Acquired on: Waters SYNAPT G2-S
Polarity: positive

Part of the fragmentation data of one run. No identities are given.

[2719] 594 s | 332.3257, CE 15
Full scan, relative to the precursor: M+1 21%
91.053 303
240.265 544
241.268 113
332.326 999

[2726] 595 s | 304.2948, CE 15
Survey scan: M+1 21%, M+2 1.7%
91.053 325
92.056 37
212.234 389
213.236 70
245.130 23
304.294 999

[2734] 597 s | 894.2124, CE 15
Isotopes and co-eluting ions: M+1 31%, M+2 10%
136.058 48
159.056 47
261.123 85
387.225 999
388.228 179
389.226 46
428.033 104
671.364 47
894.216 294

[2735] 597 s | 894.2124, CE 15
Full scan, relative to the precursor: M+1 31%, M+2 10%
136.059 131
159.057 92
261.124 90
285.159 53
387.223 999
388.227 193
389.218 87
410.013 63
428.031 279
894.211 413

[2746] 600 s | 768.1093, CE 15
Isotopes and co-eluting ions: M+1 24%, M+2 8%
136.060 117
184.093 130
261.122 999
262.126 309
263.122 60
428.026 93
428.033 97
697.279 68
739.796 85
768.105 225

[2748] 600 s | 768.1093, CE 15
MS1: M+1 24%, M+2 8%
136.061 164
261.121 999
262.124 171
279.104 41
410.021 63
428.031 141
571.447 47
762.405 52
768.098 147
768.117 70

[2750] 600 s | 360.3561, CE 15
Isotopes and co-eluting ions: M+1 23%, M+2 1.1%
79.901 31
91.054 119
128.044 47
200.782 34
268.298 452
273.114 29
288.033 78
337.979 39
339.788 38
360.357 999

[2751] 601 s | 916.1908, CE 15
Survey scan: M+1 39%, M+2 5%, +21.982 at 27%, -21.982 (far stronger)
297.156 231
307.141 305
312.045 128
330.054 365
387.223 999
388.233 125
450.008 119
489.173 343
507.183 419
916.193 750

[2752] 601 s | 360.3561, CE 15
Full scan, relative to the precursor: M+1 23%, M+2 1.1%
91.053 136
93.069 30
135.077 27
256.070 45
268.295 666
269.298 94
295.313 35
312.251 40
360.357 999

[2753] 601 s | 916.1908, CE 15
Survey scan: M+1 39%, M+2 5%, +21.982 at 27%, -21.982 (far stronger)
297.155 258
307.139 527
330.054 457
387.224 999
388.225 129
388.233 147
450.013 134
489.169 473
507.180 442
916.185 557

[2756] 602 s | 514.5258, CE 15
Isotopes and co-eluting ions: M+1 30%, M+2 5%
91.053 108
117.157 90
155.869 112
172.078 90
240.264 195
241.270 108
307.066 96
422.463 694
423.469 206
514.529 999

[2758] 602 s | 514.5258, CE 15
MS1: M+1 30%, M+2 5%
173.127 196
176.068 111
177.994 122
188.145 100
240.267 235
422.457 136
422.471 469
423.473 499
509.280 107
514.523 999

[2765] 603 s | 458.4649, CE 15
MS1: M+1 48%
76.957 184
122.090 176
196.874 219
212.235 319
334.212 181
352.938 186
366.403 999
366.416 220
367.414 184
458.462 592

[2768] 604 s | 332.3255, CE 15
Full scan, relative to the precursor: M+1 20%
91.053 325
240.265 584
241.270 135
332.326 999

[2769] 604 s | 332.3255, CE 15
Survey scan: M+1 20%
91.053 205
92.055 17
240.265 361
241.265 27
241.271 32
332.326 999

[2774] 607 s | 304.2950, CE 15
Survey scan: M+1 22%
58.063 45
91.053 554
92.057 65
212.235 687
213.240 223
293.679 35
296.069 32
304.295 999

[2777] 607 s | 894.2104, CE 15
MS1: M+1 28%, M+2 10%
136.060 86
159.057 47
261.121 67
387.225 999
388.227 138
389.221 64
428.029 239
894.211 331

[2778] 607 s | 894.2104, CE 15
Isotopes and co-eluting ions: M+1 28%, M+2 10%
136.060 121
261.122 69
285.157 48
387.224 999
388.228 220
389.224 78
428.030 194
894.213 256

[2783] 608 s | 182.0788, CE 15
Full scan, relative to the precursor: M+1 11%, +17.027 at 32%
61.051 384
62.076 753
80.886 353
92.048 999
94.035 338
94.907 338
121.031 553
138.951 753
155.864 400
163.097 507

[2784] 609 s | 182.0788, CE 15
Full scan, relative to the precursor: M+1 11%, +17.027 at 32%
84.080 513
98.057 999
113.067 594
164.976 478

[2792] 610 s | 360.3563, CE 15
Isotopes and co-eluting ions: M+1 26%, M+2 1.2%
91.053 225
107.083 43
111.062 37
119.086 45
223.792 53
250.100 41
268.295 538
269.297 112
337.306 37
360.355 999

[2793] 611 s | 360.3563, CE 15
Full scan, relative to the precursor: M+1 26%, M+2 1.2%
91.053 120
92.059 24
111.078 30
119.084 27
263.021 26
268.295 490
269.299 59
283.744 32
295.881 27
360.356 999

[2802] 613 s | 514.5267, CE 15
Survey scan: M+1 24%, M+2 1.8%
240.259 142
240.268 190
241.266 104
316.118 86
355.164 77
422.461 489
422.471 150
423.472 151
502.884 88
514.524 999

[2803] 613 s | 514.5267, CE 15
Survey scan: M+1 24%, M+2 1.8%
240.264 235
294.130 124
311.922 140
367.662 146
407.175 140
422.463 670
448.332 124
508.688 129
514.522 999
514.531 580

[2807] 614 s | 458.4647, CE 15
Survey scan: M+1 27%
154.082 127
184.949 109
208.232 125
212.233 100
231.285 117
366.400 451
368.887 117
427.728 105
430.862 117
458.465 999

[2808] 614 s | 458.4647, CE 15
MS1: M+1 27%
150.068 164
152.081 174
212.229 126
212.235 283
230.758 141
358.405 126
366.399 298
366.408 295
417.136 133
458.464 999

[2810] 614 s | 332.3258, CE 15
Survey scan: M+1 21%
91.053 212
240.265 509
241.268 72
332.326 999

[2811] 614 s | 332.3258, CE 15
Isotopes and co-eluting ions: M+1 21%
91.053 197
240.265 504
241.269 72
332.326 999

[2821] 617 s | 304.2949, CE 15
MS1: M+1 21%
91.053 281
92.057 136
136.111 55
161.094 38
212.233 654
213.237 191
213.243 50
239.943 27
298.115 28
304.294 999

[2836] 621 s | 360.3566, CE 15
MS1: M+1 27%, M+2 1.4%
91.054 177
92.057 76
105.070 36
210.047 40
242.908 35
268.296 552
268.322 44
269.301 192
322.966 38
360.357 999

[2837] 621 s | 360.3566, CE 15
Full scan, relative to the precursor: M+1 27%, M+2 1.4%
91.054 107
91.059 58
92.057 40
227.161 36
239.114 48
244.122 34
268.296 393
269.303 51
349.919 39
360.357 999

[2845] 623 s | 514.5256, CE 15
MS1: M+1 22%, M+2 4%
94.067 240
187.138 129
203.072 79
218.816 142
238.204 81
240.268 255
314.947 107
422.467 165
501.237 76
514.525 999

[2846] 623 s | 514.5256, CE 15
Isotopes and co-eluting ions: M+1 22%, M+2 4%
166.068 84
187.139 89
192.101 66
321.081 75
422.466 280
423.466 268
452.670 75
459.100 107
490.132 96
514.528 999

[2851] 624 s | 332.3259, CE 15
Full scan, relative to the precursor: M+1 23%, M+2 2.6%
91.053 189
92.057 25
240.265 517
241.269 102
332.327 999

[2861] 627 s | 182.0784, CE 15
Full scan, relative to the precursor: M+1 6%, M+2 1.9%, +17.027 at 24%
91.053 185
98.061 345
106.061 227
116.840 299
126.091 220
152.047 208
154.079 204
154.085 999
165.975 231

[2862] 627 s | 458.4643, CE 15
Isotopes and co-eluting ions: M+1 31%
198.216 156
209.090 171
212.233 362
328.296 182
366.398 401
366.407 565
367.405 287
367.787 193
424.070 169
458.464 999

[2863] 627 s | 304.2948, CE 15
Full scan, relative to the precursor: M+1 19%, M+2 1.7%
91.054 371
92.058 46
188.064 32
212.233 728
213.234 56
213.239 59
214.242 40
304.296 999

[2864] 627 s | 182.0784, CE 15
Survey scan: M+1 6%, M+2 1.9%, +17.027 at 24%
120.089 842
136.050 470
154.083 353
164.077 999

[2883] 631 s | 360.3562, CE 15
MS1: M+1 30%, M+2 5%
91.054 204
92.057 32
109.037 30
178.079 31
211.192 45
256.901 33
268.295 500
269.298 83
309.267 34
360.357 999

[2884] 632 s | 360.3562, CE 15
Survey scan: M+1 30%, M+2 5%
91.052 82
91.058 47
161.006 27
168.101 34
192.061 25
226.085 27
236.110 32
268.296 600
269.297 135
360.356 999

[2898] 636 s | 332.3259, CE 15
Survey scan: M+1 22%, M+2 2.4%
91.053 265
240.264 662
241.268 119
332.325 999

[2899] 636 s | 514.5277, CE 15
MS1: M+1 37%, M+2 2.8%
174.099 68
204.167 78
240.267 121
303.734 68
379.210 80
410.045 107
422.464 714
423.469 119
479.672 132
514.526 999

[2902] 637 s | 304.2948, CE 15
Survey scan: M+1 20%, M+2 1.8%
58.065 35
91.053 418
92.057 99
189.091 23
212.233 479
213.230 28
213.239 173
256.845 23
295.992 27
304.295 999

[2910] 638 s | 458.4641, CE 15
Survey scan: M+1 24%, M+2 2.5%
212.226 124
237.133 196
277.937 117
338.274 150
354.911 131
366.395 188
366.407 235
367.405 215
400.426 114
458.462 999

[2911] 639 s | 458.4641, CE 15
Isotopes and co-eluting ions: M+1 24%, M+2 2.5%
204.098 184
212.235 433
217.082 133
248.093 162
310.800 280
353.092 126
366.404 323
400.311 121
407.085 133
458.463 999

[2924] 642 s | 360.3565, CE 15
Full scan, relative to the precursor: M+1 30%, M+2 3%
91.053 212
181.089 51
189.198 33
226.927 33
244.293 33
268.294 308
269.298 44
299.224 38
313.994 62
360.356 999

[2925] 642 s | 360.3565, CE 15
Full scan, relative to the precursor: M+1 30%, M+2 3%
91.053 271
150.089 71
187.110 27
237.276 30
268.249 28
268.294 483
269.304 115
301.147 30
304.858 32
360.356 999

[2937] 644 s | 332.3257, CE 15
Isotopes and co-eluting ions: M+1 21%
67.005 35
91.052 215
240.266 639
241.267 125
332.326 999

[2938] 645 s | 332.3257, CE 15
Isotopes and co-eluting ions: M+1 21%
91.053 150
92.056 24
240.265 458
241.268 115
332.325 999

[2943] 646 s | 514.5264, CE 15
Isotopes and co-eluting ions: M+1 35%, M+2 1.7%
78.974 121
240.266 276
297.739 89
345.953 86
422.270 90
422.461 360
454.692 89
455.324 147
506.811 94
514.529 999

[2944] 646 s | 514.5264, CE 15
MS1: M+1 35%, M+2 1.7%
240.265 134
335.915 48
376.222 55
422.463 306
423.466 135
432.659 45
442.879 60
479.148 49
489.710 45
514.528 999

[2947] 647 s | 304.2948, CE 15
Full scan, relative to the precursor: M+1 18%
53.915 38
87.032 29
91.054 522
212.234 718
213.236 64
218.083 30
304.294 999

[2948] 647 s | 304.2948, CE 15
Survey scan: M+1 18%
58.064 48
91.053 429
173.159 35
212.234 707
213.237 268
304.295 999

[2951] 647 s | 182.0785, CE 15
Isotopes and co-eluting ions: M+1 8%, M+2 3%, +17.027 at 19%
66.993 650
74.915 999
84.079 951
85.966 809
103.082 507
110.992 507
130.108 522
138.949 761
155.899 587
168.041 555

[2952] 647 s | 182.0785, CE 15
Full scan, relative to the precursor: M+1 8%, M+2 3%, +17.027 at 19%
72.046 512
83.085 560
100.100 999
106.065 609
109.076 609
122.069 779
122.954 585
139.020 658
154.081 463
165.068 536

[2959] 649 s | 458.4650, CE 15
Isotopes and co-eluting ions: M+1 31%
168.060 167
197.049 111
212.230 171
213.240 188
234.105 106
294.055 105
366.402 578
367.405 182
397.708 111
458.466 999

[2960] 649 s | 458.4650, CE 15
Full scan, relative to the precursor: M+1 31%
107.049 102
133.100 102
212.234 352
238.047 134
366.396 138
366.404 596
367.408 162
389.118 112
405.095 122
458.464 999

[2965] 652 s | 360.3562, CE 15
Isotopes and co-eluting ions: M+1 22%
91.052 131
150.088 32
211.088 21
234.182 31
260.126 21
268.294 269
269.299 81
303.727 28
310.810 43
360.357 999

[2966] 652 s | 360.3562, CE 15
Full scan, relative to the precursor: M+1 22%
91.053 149
162.100 34
268.296 546
269.298 171
360.358 999

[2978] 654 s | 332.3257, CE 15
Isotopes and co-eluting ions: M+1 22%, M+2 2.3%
91.053 212
240.264 484
241.268 114
332.326 999

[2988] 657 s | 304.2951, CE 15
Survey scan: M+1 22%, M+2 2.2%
65.038 32
91.053 470
91.117 29
92.057 34
198.917 32
212.234 554
213.237 69
221.069 32
277.864 29
304.295 999

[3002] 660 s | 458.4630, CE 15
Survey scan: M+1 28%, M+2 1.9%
99.044 250
212.238 496
279.129 330
337.830 188
366.403 999
367.403 290
379.167 210
445.108 256
458.460 652
458.468 626

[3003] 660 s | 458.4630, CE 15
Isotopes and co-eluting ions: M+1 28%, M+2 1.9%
84.041 149
159.080 149
160.000 183
212.233 391
219.109 165
366.399 407
367.403 546
385.099 174
425.997 174
458.465 999

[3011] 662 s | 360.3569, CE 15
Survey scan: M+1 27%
91.051 36
91.054 96
100.108 25
145.127 28
150.920 28
162.824 25
216.186 24
268.295 390
269.298 130
360.357 999

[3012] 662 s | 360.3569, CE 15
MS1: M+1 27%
91.052 190
268.297 634
269.297 57
360.357 999

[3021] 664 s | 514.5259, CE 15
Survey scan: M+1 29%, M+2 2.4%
224.052 191
240.263 359
350.370 218
383.827 221
422.462 247
422.473 362
423.467 371
429.836 174
481.686 324
514.524 999

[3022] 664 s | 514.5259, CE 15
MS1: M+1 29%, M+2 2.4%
240.263 290
295.115 94
344.126 101
358.341 102
406.156 99
422.467 567
423.469 96
432.988 110
499.050 149
514.529 999

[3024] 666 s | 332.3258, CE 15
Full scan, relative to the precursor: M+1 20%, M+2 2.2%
91.053 252
240.264 717
241.268 147
332.326 999

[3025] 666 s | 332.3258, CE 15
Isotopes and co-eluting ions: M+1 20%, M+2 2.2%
91.053 261
92.056 28
240.264 570
241.262 27
241.268 91
332.325 999

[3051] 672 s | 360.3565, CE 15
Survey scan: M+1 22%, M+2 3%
91.054 135
121.889 42
152.103 57
190.205 57
261.152 47
268.295 502
268.303 89
269.296 107
328.102 46
360.356 999

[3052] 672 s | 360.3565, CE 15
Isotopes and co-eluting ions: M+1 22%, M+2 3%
79.054 25
91.054 121
147.010 28
233.094 25
235.132 24
268.297 437
269.297 99
269.306 42
345.785 28
360.357 999

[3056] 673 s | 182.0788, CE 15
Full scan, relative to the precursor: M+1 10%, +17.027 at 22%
59.965 990
60.964 238
70.894 301
86.056 284
117.027 276
132.052 233
132.059 999
138.089 327
145.190 284
147.972 896

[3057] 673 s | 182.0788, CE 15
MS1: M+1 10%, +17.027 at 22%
93.058 400
99.034 285
106.066 728
107.083 214
126.054 314
151.155 584
168.044 999

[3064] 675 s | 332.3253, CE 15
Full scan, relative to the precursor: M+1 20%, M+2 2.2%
91.053 198
240.265 611
241.268 127
332.326 999

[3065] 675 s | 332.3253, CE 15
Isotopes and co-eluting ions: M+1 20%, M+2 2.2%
91.053 233
240.265 486
241.268 123
332.326 999

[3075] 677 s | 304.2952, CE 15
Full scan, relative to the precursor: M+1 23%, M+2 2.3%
76.066 42
85.017 31
91.053 219
92.056 57
212.233 567
213.234 51
213.239 91
214.242 34
251.133 45
304.295 999

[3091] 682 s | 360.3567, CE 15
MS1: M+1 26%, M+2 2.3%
91.054 306
198.920 26
212.194 28
242.771 28
268.295 434
269.298 66
320.906 26
321.400 28
356.012 30
360.356 999

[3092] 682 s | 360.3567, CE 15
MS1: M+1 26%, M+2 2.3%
58.067 40
91.053 204
109.051 56
135.077 44
175.060 48
183.075 37
196.091 35
268.297 472
328.697 35
360.358 999

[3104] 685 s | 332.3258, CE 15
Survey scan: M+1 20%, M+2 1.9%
91.053 256
240.264 466
241.268 91
332.326 999

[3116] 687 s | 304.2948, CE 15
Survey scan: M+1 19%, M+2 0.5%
91.053 424
92.058 109
127.020 42
212.234 862
213.236 66
304.296 999

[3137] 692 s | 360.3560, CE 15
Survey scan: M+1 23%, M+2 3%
91.054 122
135.080 33
232.175 28
238.110 26
243.936 26
268.296 418
269.301 165
273.110 24
335.302 25
360.357 999

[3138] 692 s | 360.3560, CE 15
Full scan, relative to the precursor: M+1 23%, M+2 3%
91.053 181
95.084 37
103.013 24
137.059 25
226.205 26
243.033 23
268.297 426
269.299 203
313.273 46
360.357 999

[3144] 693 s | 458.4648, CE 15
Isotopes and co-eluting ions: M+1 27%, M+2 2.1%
189.088 189
212.031 213
212.232 364
212.238 356
248.079 172
306.200 172
366.404 423
366.413 177
458.460 999
458.467 866

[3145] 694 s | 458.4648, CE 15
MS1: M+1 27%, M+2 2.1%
135.078 112
164.927 118
183.999 112
212.235 344
251.135 120
276.140 163
286.069 112
366.153 126
366.405 912
458.459 999

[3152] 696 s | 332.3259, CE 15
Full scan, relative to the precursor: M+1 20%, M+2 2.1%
91.054 191
92.056 18
240.264 439
241.269 114
332.326 999

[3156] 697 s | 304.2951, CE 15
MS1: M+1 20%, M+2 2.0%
65.016 57
91.053 443
211.888 63
212.234 759
213.239 57
238.159 54
304.295 999

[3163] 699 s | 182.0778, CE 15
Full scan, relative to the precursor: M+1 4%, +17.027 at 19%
85.049 263
106.963 295
134.989 447
154.083 999
168.133 200

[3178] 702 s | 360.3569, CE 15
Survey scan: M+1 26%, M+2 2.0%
55.953 53
91.055 83
122.026 31
138.983 35
146.912 45
268.296 451
269.300 128
344.123 46
354.234 43
360.356 999

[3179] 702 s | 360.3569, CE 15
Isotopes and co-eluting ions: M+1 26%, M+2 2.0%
65.037 38
91.053 199
92.056 49
180.064 48
268.296 367
269.290 41
269.300 32
283.954 38
347.302 29
360.357 999

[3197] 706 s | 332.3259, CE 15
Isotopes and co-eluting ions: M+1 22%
91.053 264
92.056 26
240.265 599
241.269 110
332.326 999

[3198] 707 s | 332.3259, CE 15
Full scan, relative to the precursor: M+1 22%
91.053 230
240.264 539
241.270 65
332.326 999

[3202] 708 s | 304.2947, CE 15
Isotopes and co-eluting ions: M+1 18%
91.053 282
92.056 35
212.234 630
213.233 41
213.240 72
249.896 27
301.365 25
304.294 999

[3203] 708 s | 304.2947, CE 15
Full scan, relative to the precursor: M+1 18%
65.039 51
91.051 99
91.054 133
92.055 48
212.233 437
213.235 67
213.240 28
214.246 22
304.295 999

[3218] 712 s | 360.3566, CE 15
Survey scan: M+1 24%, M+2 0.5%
83.046 31
91.053 164
95.085 34
115.975 49
129.880 28
265.090 29
268.296 223
269.299 190
328.286 33
360.357 999

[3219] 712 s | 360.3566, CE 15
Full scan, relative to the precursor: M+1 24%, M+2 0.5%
67.053 32
91.053 179
150.089 37
195.111 33
246.106 43
268.295 460
269.298 155
314.100 26
347.301 28
360.356 999

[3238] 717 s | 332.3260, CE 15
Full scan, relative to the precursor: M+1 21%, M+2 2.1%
91.053 242
92.057 26
240.265 608
241.268 155
332.325 999

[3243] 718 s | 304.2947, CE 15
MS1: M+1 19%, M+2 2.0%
65.038 29
91.054 467
112.850 33
189.785 28
212.234 687
213.236 45
304.295 999

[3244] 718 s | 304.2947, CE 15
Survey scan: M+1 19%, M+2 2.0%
91.053 471
156.960 20
191.153 35
212.235 498
213.238 156
304.294 999

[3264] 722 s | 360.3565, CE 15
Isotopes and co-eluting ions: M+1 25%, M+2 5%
91.054 35
240.166 44
258.924 39
265.133 43
268.237 51
268.296 535
269.296 47
269.303 38
319.313 47
360.357 999

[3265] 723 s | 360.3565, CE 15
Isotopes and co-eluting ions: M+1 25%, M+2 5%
91.052 113
123.079 26
135.077 26
149.060 26
196.069 25
229.100 28
268.296 256
269.299 118
299.107 23
360.356 999

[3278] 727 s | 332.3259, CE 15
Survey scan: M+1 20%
58.065 20
91.053 162
240.265 488
241.266 78
332.325 999

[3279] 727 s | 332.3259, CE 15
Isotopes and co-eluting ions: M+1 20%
91.053 195
240.265 550
241.267 110
332.326 999

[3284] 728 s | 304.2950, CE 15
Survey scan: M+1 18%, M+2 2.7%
58.064 27
91.053 257
212.234 579
213.236 102
214.243 28
298.919 27
304.295 999

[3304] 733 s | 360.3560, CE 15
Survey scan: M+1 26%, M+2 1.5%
91.052 69
137.091 33
192.868 44
214.038 34
250.070 42
268.296 477
269.297 129
336.137 49
349.659 52
360.357 999

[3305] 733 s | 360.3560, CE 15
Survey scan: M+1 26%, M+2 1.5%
91.053 204
136.074 35
137.092 35
139.146 33
177.034 30
260.975 33
268.296 527
269.298 110
270.293 32
360.356 999

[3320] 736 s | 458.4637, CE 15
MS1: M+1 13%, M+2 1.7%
194.904 222
212.235 222
226.247 111
290.094 122
324.084 118
342.139 129
366.401 163
367.407 171
386.232 111
458.465 999

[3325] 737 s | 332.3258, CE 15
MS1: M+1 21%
91.053 302
240.264 715
241.266 92
241.271 67
332.325 999

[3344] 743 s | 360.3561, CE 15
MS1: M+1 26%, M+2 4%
65.021 53
91.051 50
150.090 38
170.093 43
178.083 55
268.295 635
269.301 178
303.331 41
344.928 48
360.355 999

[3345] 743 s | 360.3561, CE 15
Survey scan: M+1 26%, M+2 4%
91.054 140
153.088 50
159.117 34
174.057 37
239.929 64
268.295 394
269.301 61
306.189 47
333.179 75
360.355 999

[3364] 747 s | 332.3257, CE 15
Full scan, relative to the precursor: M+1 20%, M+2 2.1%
91.053 179
240.265 609
241.268 93
332.327 999

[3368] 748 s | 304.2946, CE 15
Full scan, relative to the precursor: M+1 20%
91.053 632
92.056 71
126.125 41
212.233 665
213.238 171
245.221 58
261.199 50
263.308 41
266.809 50
304.295 999

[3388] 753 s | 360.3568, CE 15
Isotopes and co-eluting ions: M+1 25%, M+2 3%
58.026 57
91.052 146
92.056 38
119.147 41
150.090 37
214.755 82
262.316 48
268.294 559
269.298 40
360.357 999

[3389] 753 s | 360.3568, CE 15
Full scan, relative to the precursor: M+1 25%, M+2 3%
91.053 287
103.006 52
122.095 63
268.292 288
268.299 232
269.297 127
302.886 100
310.750 66
329.076 57
360.356 999

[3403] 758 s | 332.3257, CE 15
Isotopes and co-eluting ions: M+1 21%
91.053 241
92.057 23
240.264 488
241.262 21
241.270 72
332.326 999

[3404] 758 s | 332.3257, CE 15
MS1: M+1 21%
91.054 260
92.057 29
240.265 456
241.268 117
332.326 999

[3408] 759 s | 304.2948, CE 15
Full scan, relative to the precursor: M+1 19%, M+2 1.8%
91.051 93
91.054 279
92.059 26
212.233 613
213.236 74
226.924 25
229.920 29
265.301 41
304.294 999

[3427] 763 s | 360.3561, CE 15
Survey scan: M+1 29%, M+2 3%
74.030 41
91.052 103
132.080 36
253.782 39
268.295 307
269.299 34
270.308 36
349.872 36
354.932 36
360.356 999

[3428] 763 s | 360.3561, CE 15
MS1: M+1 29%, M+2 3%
91.053 110
92.057 50
212.140 39
268.297 505
269.297 63
277.198 33
284.110 46
303.888 36
344.142 40
360.356 999
